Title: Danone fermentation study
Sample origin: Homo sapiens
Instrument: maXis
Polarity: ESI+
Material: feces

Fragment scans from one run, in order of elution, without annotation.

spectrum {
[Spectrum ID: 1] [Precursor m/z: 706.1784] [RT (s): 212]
       mz INTENSITY
===================
  106.028        41
  124.040        22
  349.196        16
  363.176        13
  365.138        22
  389.197        16
  583.153        23
  704.286        11
  704.336         9
  706.177       100
}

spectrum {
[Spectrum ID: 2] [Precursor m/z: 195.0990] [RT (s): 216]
       mz INTENSITY
===================
  107.090        10
  108.054         6
  125.059         7
  133.084        12
  135.044        27
  139.041         7
  151.114        15
  182.055         8
  184.081         8
  195.100       100
}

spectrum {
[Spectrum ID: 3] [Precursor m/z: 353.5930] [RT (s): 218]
       mz INTENSITY
===================
   78.033         3
   80.051         2
  106.028        58
  124.039       100
  125.042         5
  163.076         3
  167.113         2
  185.063         3
  317.207         2
  351.213        81
}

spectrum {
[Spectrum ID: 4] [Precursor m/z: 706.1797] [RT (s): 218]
       mz INTENSITY
===================
   78.031         9
  106.029        84
  124.041        33
  133.100         8
  159.086        10
  365.133        32
  366.141         8
  583.147        13
  704.313        10
  706.179       100
}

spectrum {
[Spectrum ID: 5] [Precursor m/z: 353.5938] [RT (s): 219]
       mz INTENSITY
===================
   77.958         2
   78.034         4
  106.029        55
  124.039        67
  125.040         6
  177.126         3
  185.071         2
  229.069         3
  233.074         2
  351.213       100
}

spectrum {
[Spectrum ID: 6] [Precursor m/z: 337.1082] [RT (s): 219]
       mz INTENSITY
===================
   81.073         1
  151.064         1
  201.928         1
  232.068         1
  237.112         1
  259.135         1
  296.058         1
  317.209         1
  335.183        32
  337.104       100
}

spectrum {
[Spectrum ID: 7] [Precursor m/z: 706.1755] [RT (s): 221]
       mz INTENSITY
===================
  106.029        27
  124.040        27
  363.204        14
  365.136        23
  365.203        13
  393.222        15
  460.112        17
  583.147        18
  584.147        12
  706.174       100
}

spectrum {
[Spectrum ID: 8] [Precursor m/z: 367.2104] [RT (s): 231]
       mz INTENSITY
===================
  101.062         5
  149.095         4
  167.101         4
  208.106         4
  247.166         5
  349.196         5
  365.138       100
  365.187        13
  365.232         9
  367.208        46
}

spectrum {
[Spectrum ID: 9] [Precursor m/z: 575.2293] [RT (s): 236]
       mz INTENSITY
===================
  261.109        38
  262.112         5
  335.136         1
  335.178         2
  337.105       100
  337.204         1
  338.107        17
  339.109         2
  358.082         2
  397.186         1
}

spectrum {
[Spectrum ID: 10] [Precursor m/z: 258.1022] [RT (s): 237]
       mz INTENSITY
===================
  105.034        20
  163.075        35
  164.078        18
  179.000        19
  189.041         7
  197.010        27
  197.083        40
  206.086         9
  215.024        55
  258.101       100
}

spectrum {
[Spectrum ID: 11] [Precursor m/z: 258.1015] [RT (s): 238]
       mz INTENSITY
===================
  105.033        20
  160.992         8
  163.075        21
  164.080        14
  179.002        18
  197.013        35
  197.082        25
  206.090        21
  215.023        42
  258.100       100
}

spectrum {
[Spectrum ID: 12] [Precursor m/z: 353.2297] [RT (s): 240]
       mz INTENSITY
===================
  123.120         3
  216.053         3
  235.126         4
  287.119         6
  293.136         3
  305.125         9
  333.240         5
  351.174         6
  351.214        11
  353.230       100
}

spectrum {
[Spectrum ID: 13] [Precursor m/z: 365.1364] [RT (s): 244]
       mz INTENSITY
===================
  180.013         3
  234.210         3
  251.128         3
  259.085         4
  279.127         3
  325.115         3
  363.148         3
  363.181         5
  363.215         3
  365.138       100
}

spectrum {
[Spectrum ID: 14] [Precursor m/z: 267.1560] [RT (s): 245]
       mz INTENSITY
===================
  127.079         7
  139.110        14
  151.081         6
  152.098         6
  187.919         7
  248.139         6
  249.142         9
  250.096         6
  259.060         6
  267.158       100
}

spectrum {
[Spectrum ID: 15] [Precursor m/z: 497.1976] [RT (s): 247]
       mz INTENSITY
===================
  259.094       100
  260.096        19
  261.110        99
  262.108        12
  377.156         7
  459.340         7
  494.263         8
  495.240         9
  495.306         9
  497.199        84
}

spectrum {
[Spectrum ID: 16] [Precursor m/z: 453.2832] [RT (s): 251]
       mz INTENSITY
===================
  123.046         7
  197.198         6
  227.130         6
  246.150         7
  249.145         6
  415.237        13
  416.240         7
  434.078         6
  451.261        22
  453.283       100
}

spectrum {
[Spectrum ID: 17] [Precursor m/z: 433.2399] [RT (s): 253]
       mz INTENSITY
===================
   83.091        14
  111.080        14
  125.095        49
  126.092        16
  227.128       100
  228.129        17
  245.140        79
  397.221        26
  415.235        81
  416.231        18
}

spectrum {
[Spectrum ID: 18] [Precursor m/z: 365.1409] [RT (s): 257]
       mz INTENSITY
===================
   91.055         2
  137.098         2
  181.123         2
  223.125         2
  239.087         2
  239.122         2
  255.176         2
  363.182         3
  363.211         7
  365.135       100
}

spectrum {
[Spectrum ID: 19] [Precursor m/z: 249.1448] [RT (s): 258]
       mz INTENSITY
===================
  107.082         5
  115.110         7
  161.131         8
  179.004         5
  179.025         8
  193.046         6
  199.059         4
  215.013         5
  236.099         4
  249.147       100
}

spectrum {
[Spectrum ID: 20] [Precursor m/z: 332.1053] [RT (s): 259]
       mz INTENSITY
===================
  105.031         5
  140.014        30
  149.058        60
  150.060         5
  177.029        28
  245.004         6
  294.212         6
  295.219         6
  312.232         6
  332.108       100
}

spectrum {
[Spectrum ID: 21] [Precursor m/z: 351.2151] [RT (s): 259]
       mz INTENSITY
===================
   95.091         6
  149.063         6
  152.073         5
  153.086         5
  177.091         5
  303.163         5
  331.190         9
  346.191         5
  349.199        30
  351.212       100
}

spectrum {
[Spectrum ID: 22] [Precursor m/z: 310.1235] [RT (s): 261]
       mz INTENSITY
===================
  100.021        32
  116.017        34
  118.031        51
  149.053        14
  166.956       100
  184.968        15
  193.116        13
  198.001        13
  223.016        18
  310.125        30
}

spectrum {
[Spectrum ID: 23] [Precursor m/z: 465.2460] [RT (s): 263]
       mz INTENSITY
===================
  133.067        10
  226.169         9
  231.159         9
  249.110        27
  259.056         8
  305.135         8
  423.183         8
  463.235        13
  463.276        17
  465.249       100
}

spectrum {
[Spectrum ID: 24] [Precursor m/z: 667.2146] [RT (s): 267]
       mz INTENSITY
===================
  203.953         1
  337.042         2
  337.105        49
  338.108         9
  353.099       100
  353.224         3
  354.103        19
  355.107         4
  664.354         3
  665.357         2
}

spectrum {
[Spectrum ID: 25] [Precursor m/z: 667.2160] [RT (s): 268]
       mz INTENSITY
===================
  335.115         3
  335.181         3
  337.102        59
  337.171         4
  338.111        13
  353.098       100
  353.230         4
  354.102        18
  355.103         3
  620.525         4
}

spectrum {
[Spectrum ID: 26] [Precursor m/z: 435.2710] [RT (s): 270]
       mz INTENSITY
===================
  204.168         9
  215.145         9
  234.125         8
  324.171        10
  379.131         9
  415.242         8
  417.277         9
  433.218        26
  433.261        47
  435.273       100
}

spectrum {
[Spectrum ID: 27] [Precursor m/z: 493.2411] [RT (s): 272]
       mz INTENSITY
===================
   95.090         7
  121.103         9
  249.109        51
  250.114         8
  261.108         8
  305.138        13
  333.170         7
  491.248        13
  491.294        16
  493.238       100
}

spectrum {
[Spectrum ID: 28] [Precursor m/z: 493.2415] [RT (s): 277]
       mz INTENSITY
===================
  126.095         8
  228.130         7
  337.100         8
  380.983         7
  475.272         7
  476.308         7
  490.280         7
  491.280        18
  491.309        20
  493.246       100
}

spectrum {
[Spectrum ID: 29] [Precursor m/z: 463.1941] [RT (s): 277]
       mz INTENSITY
===================
  164.925         4
  175.110         4
  177.028         3
  179.104         3
  255.105         4
  347.117         7
  461.180         6
  461.253        13
  461.289         8
  463.195       100
}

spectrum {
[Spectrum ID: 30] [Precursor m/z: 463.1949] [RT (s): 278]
       mz INTENSITY
===================
  145.099         3
  149.134         3
  229.065         2
  246.098         3
  283.103         2
  347.111        12
  447.325         2
  460.292         2
  461.271         5
  463.195       100
}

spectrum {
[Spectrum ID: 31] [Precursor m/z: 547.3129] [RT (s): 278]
       mz INTENSITY
===================
  189.117        24
  227.128        20
  261.111        15
  337.103       100
  338.108        23
  359.206        23
  369.230        14
  529.305        20
  545.328        18
  547.317        15
}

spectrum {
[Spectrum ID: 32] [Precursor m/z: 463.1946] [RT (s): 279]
       mz INTENSITY
===================
  119.087         4
  221.113         3
  339.126         3
  347.110        11
  401.935         3
  447.993         3
  461.213         4
  461.253        10
  461.290         6
  463.193       100
}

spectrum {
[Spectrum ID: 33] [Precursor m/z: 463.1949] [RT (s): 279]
       mz INTENSITY
===================
  149.062         3
  153.133         4
  240.274         3
  251.175         3
  255.155         3
  347.107         5
  407.305         3
  461.258         4
  461.297         3
  463.195       100
}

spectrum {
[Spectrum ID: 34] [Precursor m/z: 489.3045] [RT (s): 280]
       mz INTENSITY
===================
  175.158        10
  177.060        11
  252.166        10
  269.141        11
  272.147        11
  291.126        14
  328.137        12
  455.310        13
  487.328        14
  489.306       100
}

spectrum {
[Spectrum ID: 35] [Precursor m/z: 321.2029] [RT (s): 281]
       mz INTENSITY
===================
   97.053         8
  159.116        11
  162.028         7
  165.087         7
  179.027         7
  182.088         6
  221.082        10
  243.015         6
  319.190        25
  321.205       100
}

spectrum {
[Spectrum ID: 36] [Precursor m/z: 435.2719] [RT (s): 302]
       mz INTENSITY
===================
   76.021        12
  123.083        10
  135.080        16
  315.024        13
  334.799        10
  355.330        10
  401.348        11
  417.321        15
  433.255        55
  435.272       100
}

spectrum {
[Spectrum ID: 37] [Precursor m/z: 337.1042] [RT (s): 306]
       mz INTENSITY
===================
  209.108         1
  217.787         1
  221.117         1
  233.235         1
  265.107         1
  275.198         1
  294.250         1
  332.795         1
  335.221        19
  337.104       100
}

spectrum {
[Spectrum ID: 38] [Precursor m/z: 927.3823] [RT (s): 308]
       mz INTENSITY
===================
  365.207        10
  567.256         7
  687.301         6
  747.326        11
  807.343         7
  867.367        26
  868.359        14
  923.016        31
  924.013        17
  927.384       100
}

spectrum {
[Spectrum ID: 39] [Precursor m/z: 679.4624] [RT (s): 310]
       mz INTENSITY
===================
  321.107         3
  337.109        18
  338.101         2
  341.186         4
  363.121         3
  364.115         3
  365.135        24
  366.139         6
  677.448         3
  679.463       100
}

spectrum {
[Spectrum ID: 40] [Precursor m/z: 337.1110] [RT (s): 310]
       mz INTENSITY
===================
  120.876         4
  123.048         4
  149.129         7
  160.077         4
  206.112         4
  235.094         4
  244.817         4
  301.204         5
  302.199         4
  335.218       100
}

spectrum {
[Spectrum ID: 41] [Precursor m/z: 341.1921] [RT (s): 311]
       mz INTENSITY
===================
  105.035        14
  121.105        10
  163.074        81
  199.152        10
  269.139        13
  280.167        10
  339.115        31
  339.211        10
  339.249        21
  341.194       100
}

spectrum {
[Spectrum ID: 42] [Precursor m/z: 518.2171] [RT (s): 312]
       mz INTENSITY
===================
  137.062         6
  196.072         8
  259.100         8
  285.110         6
  288.066         7
  294.073         7
  361.248         6
  368.144        12
  515.293         7
  518.218       100
}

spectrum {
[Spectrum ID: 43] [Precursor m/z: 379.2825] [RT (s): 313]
       mz INTENSITY
===================
  143.076        14
  163.145        13
  179.072        13
  201.156        26
  207.074        12
  231.062        12
  341.216        28
  377.177        16
  377.238        36
  379.282       100
}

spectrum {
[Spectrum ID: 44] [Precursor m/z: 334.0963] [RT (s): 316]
       mz INTENSITY
===================
  105.034        10
  149.059       100
  150.063        15
  179.001         1
  197.013         2
  215.022         2
  334.097        15
}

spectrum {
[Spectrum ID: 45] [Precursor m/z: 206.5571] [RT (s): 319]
       mz INTENSITY
===================
   92.062         9
   95.051        11
  105.034       100
  106.039        15
  148.088         9
  160.990        11
  179.000        10
  195.046        32
  197.011        11
  204.054        43
}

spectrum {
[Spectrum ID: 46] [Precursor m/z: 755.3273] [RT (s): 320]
       mz INTENSITY
===================
  149.065        11
  337.103        43
  381.132         9
  388.185         7
  437.189         7
  441.211       100
  442.214        24
  445.249         6
  457.193         6
  753.442        11
}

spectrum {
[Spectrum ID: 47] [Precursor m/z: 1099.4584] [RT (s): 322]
       mz INTENSITY
===================
  417.243         4
  739.325         2
  799.350         6
  859.373         4
  919.402         5
  979.424         7
  980.429         4
 1039.426         9
 1040.440         3
 1099.459       100
}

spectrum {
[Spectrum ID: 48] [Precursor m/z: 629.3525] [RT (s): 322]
       mz INTENSITY
===================
  227.127        19
  315.148        14
  319.227        22
  337.102       100
  338.111        18
  423.231        20
  441.253        18
  442.257        20
  593.322        16
  611.337        34
}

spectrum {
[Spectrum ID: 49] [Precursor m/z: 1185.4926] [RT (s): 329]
       mz INTENSITY
===================
  503.276         4
  825.378         4
  946.425         4
 1005.430         6
 1065.442         9
 1066.447         6
 1125.480        18
 1126.475         8
 1127.486         4
 1185.496       100
}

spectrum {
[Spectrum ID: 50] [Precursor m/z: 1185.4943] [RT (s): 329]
       mz INTENSITY
===================
  205.107         4
  443.263         5
  945.414         5
 1005.441         6
 1065.455        12
 1066.453         8
 1067.460         4
 1125.475        19
 1126.482        12
 1185.495       100
}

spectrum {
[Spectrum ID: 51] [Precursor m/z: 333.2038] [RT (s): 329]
       mz INTENSITY
===================
  105.033         5
  109.108         6
  149.059       100
  150.063        24
  165.055         5
  165.126         5
  213.129         5
  285.187         5
  331.204         7
  333.201        92
}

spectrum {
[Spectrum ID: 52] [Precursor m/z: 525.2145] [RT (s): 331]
       mz INTENSITY
===================
  151.074         6
  248.178         5
  253.144         5
  305.099         5
  386.032         5
  409.121        24
  522.318         6
  522.629         6
  523.356         9
  525.207       100
}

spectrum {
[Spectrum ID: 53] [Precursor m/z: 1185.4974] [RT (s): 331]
       mz INTENSITY
===================
  563.299         5
  705.327         4
  765.334         5
  945.406         5
 1005.426         5
 1065.459         8
 1066.462         6
 1125.474        18
 1126.477        10
 1185.493       100
}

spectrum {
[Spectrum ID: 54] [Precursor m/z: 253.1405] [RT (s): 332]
       mz INTENSITY
===================
  124.968         7
  135.117         6
  161.126         6
  183.172        11
  185.152         8
  217.154         6
  219.171         6
  219.209        13
  249.055         6
  253.138       100
}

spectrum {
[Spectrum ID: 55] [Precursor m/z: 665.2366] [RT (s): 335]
       mz INTENSITY
===================
  260.304         2
  337.105        68
  338.104        11
  339.112         3
  351.026         2
  351.120       100
  352.124        17
  353.080         2
  353.127         4
  663.364         3
}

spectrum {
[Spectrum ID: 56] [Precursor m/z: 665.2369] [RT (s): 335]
       mz INTENSITY
===================
  337.105        90
  338.106        15
  339.108         2
  351.120       100
  352.122        27
  353.118         2
  357.144         2
  663.343         2
  663.417         3
  663.472         2
}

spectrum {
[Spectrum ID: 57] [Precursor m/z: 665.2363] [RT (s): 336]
       mz INTENSITY
===================
  335.217         2
  337.105       100
  337.240         3
  338.110        26
  339.108         3
  351.120       100
  352.124        23
  353.128         4
  662.448         2
  663.432        13
}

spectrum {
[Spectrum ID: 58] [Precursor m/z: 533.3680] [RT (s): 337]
       mz INTENSITY
===================
   95.049         2
  100.138         2
  127.075         2
  201.162         3
  233.741         2
  289.139         3
  499.341         3
  531.301         7
  531.367        18
  533.365       100
}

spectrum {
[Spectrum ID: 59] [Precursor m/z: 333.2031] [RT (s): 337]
       mz INTENSITY
===================
  105.033         5
  149.060       100
  150.059         7
  177.125         4
  235.176         5
  240.267         4
  268.947         5
  289.212         4
  331.191        24
  333.206        52
}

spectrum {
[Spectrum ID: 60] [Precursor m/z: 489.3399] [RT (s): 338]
       mz INTENSITY
===================
   93.066         3
  171.115         3
  235.181         3
  253.148         3
  263.976         3
  444.182         3
  486.311         4
  487.298         4
  487.342        11
  489.343       100
}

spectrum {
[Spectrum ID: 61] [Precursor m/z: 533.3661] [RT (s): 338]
       mz INTENSITY
===================
  115.056         2
  149.060        23
  193.082         3
  278.230         4
  307.124         3
  434.273         3
  526.137         2
  531.297         3
  531.356        11
  533.371       100
}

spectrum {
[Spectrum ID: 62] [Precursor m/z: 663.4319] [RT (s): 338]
       mz INTENSITY
===================
  101.060         9
  177.115        14
  227.138         9
  337.106       100
  338.106        20
  351.120        54
  353.171         9
  660.369        14
  661.392        11
  663.429        75
}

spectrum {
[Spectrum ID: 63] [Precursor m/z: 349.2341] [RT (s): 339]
       mz INTENSITY
===================
  105.036         7
  125.094         7
  143.084         6
  205.951         8
  274.178         6
  280.885         7
  300.157         9
  329.243         7
  347.216         6
  349.235       100
}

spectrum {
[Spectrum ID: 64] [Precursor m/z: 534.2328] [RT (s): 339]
       mz INTENSITY
===================
  105.033         6
  123.118         5
  149.060       100
  150.063        13
  193.084         6
  307.117        28
  347.108         5
  531.323         8
  531.369         9
  532.354         4
}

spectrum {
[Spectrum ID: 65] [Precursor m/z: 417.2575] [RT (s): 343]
       mz INTENSITY
===================
  315.227         3
  349.242         3
  371.240         3
  398.304         3
  399.332         3
  415.185         4
  415.244         7
  415.284         6
  415.324         6
  417.260       100
}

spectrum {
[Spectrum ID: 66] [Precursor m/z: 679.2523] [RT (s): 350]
       mz INTENSITY
===================
  337.105       100
  338.107        17
  339.111         3
  365.136        59
  366.140        13
  367.145         2
  676.403         8
  676.908         6
  677.402         3
}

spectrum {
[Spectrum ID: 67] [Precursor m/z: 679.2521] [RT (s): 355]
       mz INTENSITY
===================
  335.218         1
  337.105        60
  338.107         9
  339.110         1
  339.186         1
  365.136       100
  366.141        20
  367.143         3
  676.398         3
  677.335         1
}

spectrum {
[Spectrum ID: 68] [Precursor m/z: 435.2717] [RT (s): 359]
       mz INTENSITY
===================
  163.077        10
  266.150        12
  346.192        16
  347.184       100
  348.185        18
  365.134        72
  366.136        26
  417.268        13
  418.268        20
  435.268        33
}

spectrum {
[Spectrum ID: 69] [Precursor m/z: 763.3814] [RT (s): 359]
       mz INTENSITY
===================
  221.051         4
  321.145        10
  365.135        32
  366.138         7
  417.245         5
  419.181         4
  419.276        17
  420.275         5
  421.230       100
  422.234        16
}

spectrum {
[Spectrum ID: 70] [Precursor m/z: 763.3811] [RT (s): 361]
       mz INTENSITY
===================
  146.981         5
  163.076         7
  321.144        10
  365.136        42
  366.139        10
  419.181         6
  419.280        10
  421.232       100
  422.236        17
  423.243         6
}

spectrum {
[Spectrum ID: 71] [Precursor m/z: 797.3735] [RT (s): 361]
       mz INTENSITY
===================
  365.134        55
  366.138        11
  455.225       100
  456.228        26
  457.232         4
  793.416         4
  793.474        21
  793.974        18
  794.474        18
  794.980         6
}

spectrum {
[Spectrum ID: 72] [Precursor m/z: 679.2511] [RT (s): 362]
       mz INTENSITY
===================
   89.060         4
  133.086         3
  166.091         2
  177.111         3
  337.104        25
  337.205         3
  338.105         7
  365.136       100
  366.139        25
  654.382         3
}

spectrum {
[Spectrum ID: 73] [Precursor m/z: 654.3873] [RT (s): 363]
       mz INTENSITY
===================
   89.060        15
  124.079         5
  133.085        14
  232.129         5
  291.236         7
  337.105        13
  495.255         5
  652.399        19
  652.737        26
  654.388       100
}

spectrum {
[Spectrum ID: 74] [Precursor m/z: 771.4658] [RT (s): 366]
       mz INTENSITY
===================
   89.060         6
  133.085         6
  177.112         6
  221.137         2
  247.206         3
  291.233         3
  728.410         4
  768.986        30
  769.486        28
  771.463       100
}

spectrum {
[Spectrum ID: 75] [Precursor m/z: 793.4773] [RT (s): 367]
       mz INTENSITY
===================
   89.060         4
  133.086         6
  177.111         4
  247.203         3
  291.229         2
  451.230         2
  782.472         2
  790.998        24
  791.499        26
  793.475       100
}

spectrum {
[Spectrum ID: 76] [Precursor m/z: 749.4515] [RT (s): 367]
       mz INTENSITY
===================
   89.059         3
  133.085         4
  177.113         3
  247.205         2
  359.294         2
  738.462         3
  738.968         2
  746.974        25
  747.475        19
  749.450       100
}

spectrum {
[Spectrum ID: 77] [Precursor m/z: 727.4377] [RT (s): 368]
       mz INTENSITY
===================
   89.060         4
  133.085         4
  177.113         2
  221.138         1
  247.204         2
  291.233         2
  716.448         2
  724.961        23
  725.459        17
  727.436       100
}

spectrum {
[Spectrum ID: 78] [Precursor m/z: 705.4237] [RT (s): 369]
       mz INTENSITY
===================
   89.060         3
  133.086         5
  177.111         3
  247.206         2
  365.137         3
  694.433         3
  694.933         2
  702.945        23
  703.449        20
  705.424       100
}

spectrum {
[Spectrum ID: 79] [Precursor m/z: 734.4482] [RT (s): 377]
       mz INTENSITY
===================
   89.062         5
  144.077         6
  341.207         7
  371.213         6
  421.228         6
  551.828         5
  730.473         6
  731.977        19
  732.467        29
  734.443       100
}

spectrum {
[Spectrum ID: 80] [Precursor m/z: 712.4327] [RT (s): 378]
       mz INTENSITY
===================
   89.059         8
  133.086         4
  305.253         4
  701.948         6
  708.496         5
  709.466         5
  709.508         6
  709.953        20
  710.451        22
  712.429       100
}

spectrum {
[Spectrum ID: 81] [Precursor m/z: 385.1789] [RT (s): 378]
       mz INTENSITY
===================
  133.067         2
  142.866         2
  160.014         2
  195.049         3
  206.195         3
  235.136         2
  276.309         3
  308.268         3
  383.169         2
  385.178       100
}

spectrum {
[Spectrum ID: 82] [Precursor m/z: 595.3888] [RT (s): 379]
       mz INTENSITY
===================
  133.084         1
  155.069         1
  177.110         1
  331.169         1
  509.272         1
  584.861         2
  592.880         2
  593.342         2
  593.391         1
  595.381       100
}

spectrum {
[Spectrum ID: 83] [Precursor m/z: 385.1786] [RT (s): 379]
       mz INTENSITY
===================
  109.102         4
  146.082         3
  202.101         3
  247.087         4
  261.171         3
  318.184         3
  341.215         3
  342.724         3
  358.823         3
  385.179       100
}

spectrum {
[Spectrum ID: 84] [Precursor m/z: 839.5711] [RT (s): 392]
       mz INTENSITY
===================
  133.086         1
  177.114         1
  835.625         3
  836.625         1
  837.617         1
  839.570       100
}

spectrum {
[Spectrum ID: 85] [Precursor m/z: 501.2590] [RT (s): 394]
       mz INTENSITY
===================
  215.044         7
  371.121         3
  399.190         3
  401.207         3
  427.192         4
  445.195         6
  498.325         6
  499.287         3
  499.353         3
  501.260       100
}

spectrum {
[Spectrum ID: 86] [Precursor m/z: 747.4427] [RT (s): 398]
       mz INTENSITY
===================
  133.086         2
  179.067         3
  259.035         5
  315.096         4
  333.106         2
  389.171         5
  390.175         2
  445.233       100
  446.235        26
  447.241         5
}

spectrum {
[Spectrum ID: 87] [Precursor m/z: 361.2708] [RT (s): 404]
       mz INTENSITY
===================
   83.010         3
   90.978         4
  121.106         3
  136.120         3
  163.073        12
  164.082         4
  233.070         2
  235.031         3
  238.052         3
  361.270       100
}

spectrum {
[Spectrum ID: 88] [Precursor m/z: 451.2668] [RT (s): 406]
       mz INTENSITY
===================
  119.093         2
  131.087         2
  147.066         3
  167.114         2
  351.705         2
  361.244         2
  369.279         2
  449.249         4
  449.313         3
  451.266       100
}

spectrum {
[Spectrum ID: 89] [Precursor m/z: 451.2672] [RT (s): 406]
       mz INTENSITY
===================
  133.088         2
  144.076         2
  149.029         3
  215.140         2
  394.148         2
  395.206         2
  397.343         2
  435.329         2
  435.365         2
  451.266       100
}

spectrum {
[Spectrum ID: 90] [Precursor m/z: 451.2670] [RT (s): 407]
       mz INTENSITY
===================
  124.037         6
  135.115         9
  157.087         7
  166.093         6
  183.126         5
  311.297         5
  371.261         6
  448.372         7
  449.256         8
  451.267       100
}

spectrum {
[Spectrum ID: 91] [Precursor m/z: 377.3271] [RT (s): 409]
       mz INTENSITY
===================
   89.059        53
  107.068        16
  113.134         9
  127.149         7
  133.087        32
  151.096        13
  177.116         8
  195.121       100
  375.256         8
  377.323        60
}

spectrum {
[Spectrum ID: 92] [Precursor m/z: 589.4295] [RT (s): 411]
       mz INTENSITY
===================
  108.085         2
  120.087         2
  123.115         2
  164.926         1
  177.109         2
  233.082         3
  349.194         2
  371.255         2
  587.401         3
  589.428       100
}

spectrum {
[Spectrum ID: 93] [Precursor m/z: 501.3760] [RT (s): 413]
       mz INTENSITY
===================
  120.086         2
  126.106         2
  135.082         2
  149.059         2
  226.952         2
  434.308         2
  481.341         2
  498.348         2
  499.378        23
  501.376       100
}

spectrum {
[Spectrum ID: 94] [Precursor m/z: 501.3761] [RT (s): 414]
       mz INTENSITY
===================
   89.063         3
  211.203         2
  254.906         2
  281.171         1
  348.415         2
  369.147         1
  485.331         2
  498.260         2
  499.372        14
  501.375       100
}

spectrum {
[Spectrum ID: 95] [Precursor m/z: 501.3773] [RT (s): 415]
       mz INTENSITY
===================
  179.061         2
  226.956         1
  301.366         1
  331.214         1
  373.277         2
  490.965         1
  493.332         2
  499.320         4
  499.373        12
  501.375       100
}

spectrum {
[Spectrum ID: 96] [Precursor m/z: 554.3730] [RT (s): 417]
       mz INTENSITY
===================
   81.067         3
  133.102         3
  176.136         3
  186.954         3
  187.146         3
  241.893         3
  357.169         4
  551.369         3
  552.363         5
  554.373       100
}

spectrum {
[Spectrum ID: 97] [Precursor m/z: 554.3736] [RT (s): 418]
       mz INTENSITY
===================
   81.031         2
  107.965         2
  215.144         5
  255.111         2
  367.193         2
  487.352         2
  535.424         2
  543.379         2
  551.295         2
  554.374       100
}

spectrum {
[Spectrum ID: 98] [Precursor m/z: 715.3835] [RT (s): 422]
       mz INTENSITY
===================
   81.035         8
  251.165         9
  337.068        15
  337.103       100
  338.104        28
  402.272        10
  478.322        10
  579.841         9
  587.278         9
  713.465        18
}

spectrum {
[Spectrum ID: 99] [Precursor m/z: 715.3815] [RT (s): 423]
       mz INTENSITY
===================
  337.104       100
  338.110        19
  339.109         2
  365.132         1
  401.266        12
  402.266         3
}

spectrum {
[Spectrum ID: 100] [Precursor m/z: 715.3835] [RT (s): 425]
       mz INTENSITY
===================
  336.951         3
  337.060         4
  337.104       100
  338.109        18
  401.260        10
  402.269         3
  495.247         2
  556.877         2
  694.598         3
  711.395         2
}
